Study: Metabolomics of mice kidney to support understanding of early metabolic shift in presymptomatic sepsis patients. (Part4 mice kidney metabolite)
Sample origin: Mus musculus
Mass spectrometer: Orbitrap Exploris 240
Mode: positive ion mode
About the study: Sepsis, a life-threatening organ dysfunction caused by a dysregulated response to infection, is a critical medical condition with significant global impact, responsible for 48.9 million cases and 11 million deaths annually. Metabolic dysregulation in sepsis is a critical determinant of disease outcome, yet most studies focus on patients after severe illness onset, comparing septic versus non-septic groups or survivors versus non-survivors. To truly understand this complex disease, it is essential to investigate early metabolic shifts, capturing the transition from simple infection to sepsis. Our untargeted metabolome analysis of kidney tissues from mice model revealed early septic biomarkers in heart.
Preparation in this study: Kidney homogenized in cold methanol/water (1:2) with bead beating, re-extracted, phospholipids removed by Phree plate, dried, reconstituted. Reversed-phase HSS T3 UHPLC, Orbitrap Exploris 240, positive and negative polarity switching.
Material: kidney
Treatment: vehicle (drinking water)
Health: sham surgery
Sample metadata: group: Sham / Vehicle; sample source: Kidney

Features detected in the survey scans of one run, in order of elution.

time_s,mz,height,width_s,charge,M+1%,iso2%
293,232.124,5.9e5,3,-,-,-
293,288.155,4.9e5,3,-,-,-
293,463.241,4.9e5,3,-,-,-
293,407.251,3.0e5,3,-,-,-
293,345.213,2.8e5,3,-,-,-
293,366.693,4.6e5,4,2,50,-
293,270.145,2.8e5,3,-,-,-
294,196.097,3.6e6,3,1,10,-
294,431.261,6.2e5,3,1,19,-
295,359.240,8.9e5,3,-,-,-
295,217.118,3.8e5,3,-,-,-
295,388.238,2.3e6,3,2,42,-
295,261.145,2.0e6,3,1,11,-
295,259.161,1.1e6,3,3,39,-
295,164.057,8.3e5,3,-,-,-
295,165.041,5.9e5,3,-,-,-
295,415.196,4.3e5,3,2,36,-
295,222.656,2.8e5,3,2,21,-
296,153.066,3.6e6,3,1,7,-
296,154.050,1.2e6,4,-,-,-
296,175.048,7.8e5,3,-,-,-
296,260.197,3.7e5,3,-,-,-
296,251.064,3.2e5,3,-,-,-
297,411.272,1.0e6,3,-,-,-
297,206.139,7.6e5,3,-,-,-
297,253.118,6.1e5,3,-,-,-
297,197.626,5.7e5,3,-,-,-
297,291.672,5.6e5,3,-,-,-
297,160.097,3.9e5,3,-,-,-
297,168.066,3.6e5,4,-,-,-
297,225.232,3.3e5,2,-,-,-
297,238.144,2.9e5,15,-,-,-
297,262.165,6.2e5,3,-,-,-
298,264.144,3.2e5,6,1,13,-
298,292.133,3.2e5,2,-,-,-
298,176.092,3.2e5,3,-,-,-
299,384.704,1.6e6,3,2,37,-
299,482.236,4.5e5,3,-,-,-
299,208.100,2.8e5,3,-,-,-
300,239.103,1.6e6,3,-,-,-
